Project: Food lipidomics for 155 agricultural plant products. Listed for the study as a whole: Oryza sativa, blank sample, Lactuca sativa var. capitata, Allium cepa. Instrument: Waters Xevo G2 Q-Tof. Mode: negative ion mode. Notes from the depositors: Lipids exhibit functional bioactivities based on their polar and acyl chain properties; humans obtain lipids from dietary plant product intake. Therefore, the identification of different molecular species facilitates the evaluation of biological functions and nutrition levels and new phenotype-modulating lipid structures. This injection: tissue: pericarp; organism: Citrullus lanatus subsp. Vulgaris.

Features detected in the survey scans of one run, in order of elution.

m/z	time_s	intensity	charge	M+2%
1039.572	315	3.3e2	-	-
1069.381	315	3.3e2	-	-
979.545	316	5.7e2	1	-
1016.556	316	4.4e2	-	-
1031.551	316	4.4e2	-	-
1079.415	316	4.0e2	1	-
1057.586	316	3.4e2	-	-
982.530	316	3.0e2	-	-
965.543	316	2.7e2	-	-
973.535	316	1.7e2	-	-
1009.574	317	4.0e2	-	-
1025.552	317	3.6e2	-	-
1050.581	317	2.8e2	-	-
1060.555	317	2.0e2	-	-
1004.565	318	6.3e2	-	-
985.538	318	5.6e2	1	-
967.549	318	5.0e2	-	-
796.589	318	4.6e2	1	-
1059.600	318	4.4e2	-	-
1018.574	318	4.1e2	-	-
956.669	318	3.7e2	-	-
769.577	318	3.7e2	-	-
1076.589	318	3.6e2	-	-
1074.589	318	3.5e2	-	-
902.687	318	2.4e2	-	-
944.583	318	2.4e2	-	-
1033.566	318	2.1e2	-	-
1097.455	318	1.8e2	-	-
992.549	319	6.4e2	-	-
1019.551	319	3.9e2	-	-
968.529	319	2.9e2	-	-
1022.523	320	6.5e2	-	-
144.880	320	2.9e2	-	-
806.665	321	2.5e2	-	-
1008.525	322	2.4e2	-	-
219.850	323	2.7e2	-	-
134.037	323	1.8e2	-	-
858.622	323	4.4e2	-	-
854.584	323	3.7e2	-	-
123.058	323	3.2e2	-	-
841.588	323	3.0e2	-	-
896.625	323	2.9e2	1	-
219.845	323	4.4e2	-	-
802.555	323	3.1e2	-	-
907.656	323	3.0e2	-	-
136.049	323	2.5e2	-	-
781.608	323	2.1e2	-	-
784.591	323	1.8e2	-	-
119.025	323	1.7e2	-	-
951.521	323	3.5e2	-	-
485.281	323	2.2e2	-	-
815.564	323	1.7e2	-	-
499.416	324	5.9e2	-	-
844.605	324	4.7e2	-	-
130.044	324	2.0e2	-	-
1023.532	324	3.2e2	-	-
953.571	324	2.4e2	-	-
199.803	324	4.2e2	-	-
997.551	324	3.0e2	-	-
782.617	324	2.5e2	-	-
826.553	324	2.6e2	-	-
500.423	324	2.2e2	-	-
904.663	325	3.0e2	-	-
781.593	325	3.3e2	-	-
845.616	325	3.3e2	-	-
858.600	325	2.8e2	-	-
858.610	325	3.8e2	-	-
669.454	325	3.0e2	-	-
914.677	325	3.6e2	1	-
828.581	325	2.9e2	-	-
107.026	325	2.1e2	-	-
654.604	326	4.1e2	1	-
124.053	326	2.6e2	-	-
907.670	326	3.2e2	-	-
998.528	326	2.1e2	-	-
769.564	326	1.9e2	-	-
863.646	326	6.3e2	-	-
795.588	326	5.6e2	-	-
909.688	326	3.5e2	-	-
804.638	326	2.7e2	-	-
814.584	326	2.6e2	-	-
683.594	327	5.0e2	-	-
730.601	327	4.0e2	-	-
951.505	327	3.7e2	-	-
967.567	327	2.0e2	-	-
922.627	327	5.8e2	-	-
909.662	327	2.9e2	-	-
976.544	327	2.0e2	-	-
682.598	327	5.8e2	-	-
195.813	327	5.3e2	-	-
882.654	327	4.1e2	-	-
974.704	327	3.2e2	-	-
671.449	327	3.0e2	-	-
986.658	327	2.5e2	-	-
815.567	327	2.5e2	-	-
817.583	327	2.4e2	-	-
699.584	327	3.4e2	-	-
941.544	327	2.8e2	-	-
130.040	327	1.8e2	-	-
908.696	328	6.2e2	-	-
